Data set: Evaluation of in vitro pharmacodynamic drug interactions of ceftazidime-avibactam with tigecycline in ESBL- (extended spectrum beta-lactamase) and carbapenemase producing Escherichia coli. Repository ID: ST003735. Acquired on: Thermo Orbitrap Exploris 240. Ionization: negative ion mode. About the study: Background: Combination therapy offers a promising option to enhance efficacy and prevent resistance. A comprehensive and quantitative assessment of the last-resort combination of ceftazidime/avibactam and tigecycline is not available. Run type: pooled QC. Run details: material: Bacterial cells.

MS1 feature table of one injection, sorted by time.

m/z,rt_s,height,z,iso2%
197.8523,328,1.3e6,-,-
156.9910,328,5.0e5,-,-
180.9237,329,1.1e5,-,-
195.8553,329,1.1e6,-,-
274.0933,329,6.2e5,1,-
209.9492,329,6.1e5,-,-
337.0892,329,5.5e5,1,-
134.8651,330,3.0e5,-,-
222.8743,330,7.9e4,-,-
227.1402,331,4.8e5,1,-
199.8493,331,3.2e5,-,-
211.9468,331,9.8e4,-,-
179.0383,331,8.4e4,-,-
136.8633,333,1.4e5,-,-
198.8534,333,8.7e4,-,-
61.0181,333,2.1e6,-,-
137.1010,334,7.3e4,-,-
61.0181,336,2.2e6,-,-
201.8484,336,2.1e5,-,-
111.0201,337,2.7e5,1,-
125.9005,337,7.1e4,-,-
172.8321,339,2.5e5,-,-
155.0100,339,1.9e5,-,-
272.9684,339,1.3e5,-,-
239.9875,339,7.9e4,-,-
219.1077,339,7.5e5,-,-
297.1983,339,1.8e5,-,-
357.2073,339,1.2e5,-,-
270.9715,339,9.5e4,-,-
235.0816,340,3.2e5,-,-
199.8512,340,2.0e5,-,-
176.8262,340,1.2e5,-,-
61.0206,340,7.4e4,-,-
392.1557,340,7.3e4,-,-
136.1013,341,8.8e5,-,-
279.1162,341,3.2e5,-,-
222.0822,341,2.3e5,-,-
131.0908,341,1.9e5,-,-
134.8663,341,1.8e5,-,-
179.0383,341,1.0e5,-,-
313.1723,341,1.0e5,-,-
170.8334,341,1.8e6,-,-
168.8364,341,1.1e6,-,-
172.8304,341,7.9e5,-,-
174.8291,341,3.2e5,-,-
295.0938,341,1.8e5,-,-
136.1076,341,1.5e5,1,19
136.8634,341,1.4e5,-,-
343.1659,341,1.4e5,-,-
174.8273,341,1.4e5,-,-
207.0875,341,1.2e5,-,-
137.0821,343,8.1e4,-,-
61.0181,343,2.2e6,-,-
162.9401,344,9.9e4,-,-
137.0833,344,7.2e4,-,-
73.0296,345,5.1e5,-,-
179.0383,345,9.3e4,-,-
61.0181,346,2.1e6,-,-
201.0257,346,2.0e6,-,-
154.0577,348,2.3e5,-,-
269.0548,349,3.2e5,1,32
61.0182,349,2.1e6,-,-
170.0920,349,1.0e6,-,-
296.0737,349,7.9e5,1,2
283.0286,350,9.1e4,1,-
218.0065,350,8.8e4,1,-
133.9919,350,8.2e4,-,-
242.9666,351,1.2e5,-,-
182.9216,351,7.8e4,-,-
180.9237,352,1.8e5,-,-
187.0100,352,9.6e4,-,-
89.0245,352,5.1e5,-,-
106.0412,352,9.1e4,-,-
233.0781,353,3.2e5,1,-
143.0464,353,1.2e5,-,-
244.9654,353,8.4e4,-,-
61.0182,354,2.0e6,-,-
141.0170,354,1.9e6,-,-
83.0252,354,2.6e5,1,-
234.9760,354,2.2e5,1,36
179.0383,354,8.5e4,-,-
203.0828,354,7.2e4,-,-
61.0181,354,2.0e6,-,-
235.9738,354,3.2e5,-,-
201.0257,355,2.2e6,-,-
73.0295,355,4.9e5,-,-
61.0182,356,2.0e6,-,-
217.0032,356,1.4e6,-,-
203.0232,356,2.9e5,1,-
89.0245,356,6.5e5,-,-
236.1055,356,9.8e4,-,-
132.8680,357,6.0e5,-,-
240.9698,357,2.3e5,-,-
227.1039,357,8.1e4,-,-
61.0181,359,2.0e6,-,-
170.0920,359,9.8e5,-,-
179.0382,359,8.3e4,-,-
176.0930,359,1.9e6,1,1
89.0245,359,7.3e5,-,-
134.8651,359,3.2e5,-,-
102.0561,359,2.1e5,-,-
136.8634,359,1.6e5,-,-
61.0181,361,1.9e6,-,-
130.0875,361,4.3e5,-,-
213.1247,361,1.4e5,-,-
147.0664,361,7.1e4,-,-
187.1090,362,3.2e5,1,-
217.1195,362,2.4e5,-,-
360.1192,362,1.1e5,-,-
61.0181,363,2.0e6,-,-
202.0264,363,2.6e5,-,-
133.0508,363,1.3e5,-,-
83.0252,363,2.5e5,-,-
202.0291,364,1.3e5,-,-
78.9189,365,3.6e5,-,-
61.0182,366,2.1e6,-,-
168.8365,366,8.0e5,-,-
80.9169,366,4.7e5,-,-
167.8518,367,9.2e4,-,-
80.9169,367,5.5e5,-,-
78.9189,367,5.3e5,-,-
224.7630,367,4.3e5,-,-
180.8132,367,2.2e5,-,-
220.7670,367,2.1e5,-,-
260.7306,368,9.0e5,1,52
258.7331,368,7.8e5,-,-
222.7650,368,5.4e5,-,-
241.8024,368,3.9e5,1,81
256.7354,368,2.9e5,-,-
239.8049,368,2.6e5,-,-
264.7264,368,1.7e5,-,-
169.8498,368,1.5e5,-,-
304.6805,368,1.4e5,-,-
163.8967,368,1.2e5,-,-
306.6782,368,9.9e4,-,-
226.7612,368,9.1e4,-,-
302.6827,368,8.7e4,-,-
285.7521,368,7.3e4,-,-
214.7833,369,2.2e6,1,80
212.7859,369,1.0e6,-,-
218.7783,369,5.8e5,1,39
165.8946,369,1.3e5,-,-
245.7983,369,1.2e5,-,-
61.0181,369,2.1e6,-,-
178.8156,369,7.8e5,-,-
73.0296,369,4.8e5,-,-
335.8693,369,1.5e5,-,-
137.1046,370,1.4e6,-,-
89.0245,370,9.3e5,-,-
176.8175,370,5.1e5,-,-
78.9190,370,3.5e5,-,-
333.8718,370,1.8e5,-,-
331.8743,370,1.1e5,-,-
282.0845,372,1.2e6,1,-
345.0805,372,1.2e5,1,-
235.9537,372,8.1e4,-,-
61.0181,373,2.1e6,-,-
89.0245,373,2.1e6,-,-
132.8680,373,5.9e5,-,-
176.8263,373,2.2e5,-,-
172.8322,374,3.7e5,-,-
154.0541,374,8.2e4,-,-
328.0232,374,7.3e4,-,-
356.1721,374,1.9e5,1,-
136.8634,374,1.8e5,-,-
293.9173,374,1.5e5,-,-
283.9078,374,8.4e4,-,-
346.0272,374,8.3e4,-,-
255.0092,374,8.2e4,-,-
407.0915,374,7.4e4,-,-
287.9246,375,6.3e5,-,-
153.0544,375,5.0e5,-,-
239.0353,375,3.8e5,-,-
347.0788,375,1.6e5,-,-
155.0571,375,8.9e4,-,-
148.0439,376,1.0e6,1,5
289.9216,376,7.1e5,1,49
331.1047,376,2.7e5,-,-
252.0347,376,2.2e5,-,-
212.0164,376,1.5e5,-,-
105.0510,376,9.4e4,-,-
61.0183,376,2.0e6,-,-
132.8680,376,7.0e5,-,-
296.0693,376,1.8e5,1,-
312.0470,376,1.5e5,-,-
281.9107,376,8.0e4,-,-
391.1136,376,8.0e4,-,-
89.0245,377,2.1e6,1,-
281.0992,377,2.0e6,1,1
134.8651,377,3.8e5,-,-
176.8263,377,2.4e5,-,-
254.0802,377,2.1e5,1,34
153.0607,377,1.8e5,-,-
437.2146,377,1.3e5,1,-
162.9401,377,9.5e4,-,-
322.0773,377,7.5e4,-,-
236.0608,377,5.1e5,-,-
179.0383,377,9.9e4,-,-
353.9678,378,1.5e5,1,68
88.0405,378,1.1e5,-,-
351.9708,378,1.1e5,-,-
148.0440,379,9.0e5,-,-
73.0296,379,5.0e5,-,-
201.0257,381,1.8e6,-,-
148.0440,381,5.8e5,-,-
179.0383,381,9.2e4,-,-
61.0182,382,2.1e6,-,-
73.0296,382,4.9e5,-,-
89.0245,384,1.3e6,-,-
174.8273,384,3.9e5,-,-
198.8534,384,7.9e4,-,-
73.0296,386,5.3e5,-,-
195.8554,386,1.0e6,-,-
199.8493,386,3.1e5,1,69
61.0181,387,2.1e6,-,-
141.0171,387,2.1e6,-,-
197.8524,387,1.2e6,-,-
174.8291,387,1.0e6,-,-
176.8263,387,3.9e5,-,-
173.0820,387,9.4e4,-,-
141.0172,388,2.0e6,-,-
136.8634,388,1.3e5,-,-
175.8285,388,9.1e4,-,-
199.8513,389,1.9e5,-,-
328.0456,390,8.1e4,-,-
61.0182,391,2.1e6,-,-
163.0614,391,1.5e5,1,-
61.0181,392,2.1e6,-,-
160.0618,392,9.8e4,-,-
61.0183,393,2.0e6,-,-
187.1090,393,7.5e4,1,-
89.0245,395,8.3e5,-,-
89.0245,397,7.3e5,-,-
61.0182,397,2.0e6,-,-
121.0886,398,6.3e5,-,-
65.0146,399,1.8e5,1,-
121.0886,402,1.6e6,-,-
61.0182,403,2.0e6,-,-
136.8634,403,1.1e5,-,-
174.8291,405,4.1e5,-,-
288.1931,406,3.9e5,1,-
291.1676,406,2.4e5,1,-
264.1486,406,3.5e5,1,31
179.0383,407,9.7e4,-,-
173.8314,407,9.2e4,-,-
134.8950,408,5.1e5,-,-
61.0182,410,2.0e6,-,-
146.9661,411,1.8e6,-,-
120.0853,411,3.9e5,-,-
121.0857,411,7.7e4,-,-
73.0296,411,7.6e5,-,-
198.0750,411,7.4e4,-,-
61.0181,412,2.1e6,-,-
134.8950,412,6.9e5,-,-
213.1246,412,3.8e5,1,-
127.0014,412,1.7e5,-,-
106.0412,412,9.8e4,-,-
137.1047,413,5.9e5,-,-
203.0918,413,3.0e5,-,-
356.1721,413,1.6e5,1,-
173.8313,413,8.3e4,-,-
143.0351,414,1.3e5,-,-
61.0182,415,2.0e6,-,-
134.8948,415,9.0e5,-,-
135.8950,415,1.0e5,-,-
122.0856,415,8.6e4,-,-
132.8680,416,4.1e5,-,-
219.0656,416,1.2e5,-,-
179.0473,416,9.3e4,-,-
134.8950,416,8.0e5,-,-
120.0853,416,5.0e5,-,-
65.0146,416,2.0e5,-,-
154.0578,417,3.7e5,-,-
119.9472,417,1.6e5,-,-
194.9061,417,1.8e5,-,-
116.9287,417,1.0e5,-,-
136.8918,418,2.5e5,-,-
103.0402,418,1.3e5,-,-
171.8343,418,8.9e4,-,-
116.0719,419,2.2e6,-,-
171.0665,419,2.1e6,1,1
154.0578,419,3.4e5,-,-
155.0019,419,3.0e5,1,-
127.0766,419,1.3e5,-,-
61.0181,421,2.1e6,-,-
89.0245,421,5.0e5,-,-
209.9492,421,4.2e5,1,15
163.8405,421,3.1e5,-,-
165.8375,421,2.6e5,-,-
167.8369,421,1.2e5,-,-
167.8346,421,1.0e5,-,-
169.8341,421,9.8e4,-,-
73.0296,422,7.4e5,-,-
208.9348,422,3.9e5,-,-
210.9318,422,1.7e5,-,-
286.9121,422,1.5e5,-,-
190.8595,422,1.4e5,-,-
232.9248,422,1.1e5,-,-
313.9312,422,9.5e4,-,-
235.9537,422,9.3e4,-,-
288.9091,422,8.1e4,-,-
187.1090,422,9.2e4,-,-
145.0508,422,8.3e4,-,-
267.1464,423,1.1e5,-,-
119.0730,424,1.2e6,-,-
179.0383,425,9.8e4,-,-
61.0182,427,2.1e6,-,-
137.1047,427,5.7e5,-,-
132.8680,427,5.3e5,-,-
89.0245,428,5.1e5,-,-
196.0593,429,1.2e5,-,-
201.8483,429,1.0e5,-,-
132.8680,429,4.7e5,-,-
261.0845,429,1.3e5,1,-
236.9715,429,9.1e4,-,-
61.0181,430,2.2e6,-,-
254.9368,431,2.8e5,1,39
252.9398,431,2.4e5,-,-
247.9230,431,1.6e5,1,-
201.0760,431,1.5e5,-,-
115.0595,431,1.4e5,-,-
168.8387,431,9.6e4,-,-
217.0032,431,1.8e6,-,-
202.0264,431,2.9e5,-,-
249.9200,431,1.9e5,-,-
118.0696,431,1.4e5,-,-
283.0287,431,1.1e5,-,-
256.0679,431,8.7e4,-,-
277.0621,431,7.4e4,-,-
61.0182,432,2.1e6,-,-
146.9661,432,1.0e6,-,-
156.9911,432,9.2e5,1,8
197.8524,432,5.3e5,1,29
195.8554,432,4.6e5,-,-
171.8344,432,4.5e5,-,-
235.9738,432,3.9e5,1,-
179.0383,432,9.3e4,-,-
173.8314,432,6.6e5,-,-
234.9760,432,1.9e5,-,-
240.9698,432,1.8e5,-,-
170.8353,432,1.6e5,-,-
242.9666,432,1.1e5,-,-
201.8483,432,1.1e5,-,-
121.0886,433,1.5e6,-,-
218.0065,433,1.1e5,1,-
367.8930,433,1.1e5,-,-
365.8958,433,1.1e5,-,-
146.9661,434,9.1e5,-,-
170.8371,434,1.1e5,-,-
261.8925,434,1.0e5,-,-
263.8895,434,7.5e4,-,-
195.8110,434,2.0e6,1,-
209.9492,434,8.0e5,1,12
155.8658,434,4.2e5,-,-
134.8663,434,2.9e5,-,-
201.8022,434,2.4e5,-,-
172.8424,434,1.7e5,-,-
193.8157,434,1.4e5,-,-
174.8395,434,1.4e5,-,-
189.8582,434,1.3e5,-,-
132.8680,435,8.4e5,-,-
247.9439,435,5.7e5,-,-
134.8650,435,4.8e5,-,-
89.0245,435,4.3e5,-,-
249.9410,435,3.6e5,-,-
242.9271,435,3.6e5,-,-
244.9241,435,2.5e5,-,-
187.8612,435,1.8e5,-,-
192.8565,435,1.5e5,-,-
154.8690,435,8.8e4,-,-
85.9997,435,8.1e4,-,-
168.8317,435,7.9e4,-,-
134.8948,436,2.0e6,-,-
164.8363,436,9.9e5,-,-
153.8688,436,6.1e5,-,-
190.8594,436,2.2e5,-,-
135.8949,436,2.1e5,-,-
319.0079,436,1.9e5,-,-
171.0663,436,1.0e5,-,-
229.0831,436,2.1e6,1,-
155.9113,436,1.8e6,-,-
176.8263,436,1.4e6,-,-
199.0726,436,7.8e5,1,-
185.0569,436,2.3e5,-,-
277.1195,436,2.2e5,-,-
328.1688,436,2.0e5,-,-
321.0048,436,8.7e4,-,-
221.8426,436,8.6e4,-,-
346.0442,436,7.2e4,-,-
329.1528,437,8.0e5,1,28
255.8222,437,6.9e5,-,-
257.8193,437,6.1e5,-,-
175.8285,437,3.2e5,-,-
189.8616,437,2.7e5,-,-
291.0988,437,2.4e5,-,-
169.8340,437,2.4e5,-,-
259.8163,437,2.1e5,-,-
236.1055,437,1.8e5,1,-
178.8233,437,1.7e5,-,-
246.9459,437,1.7e5,-,-
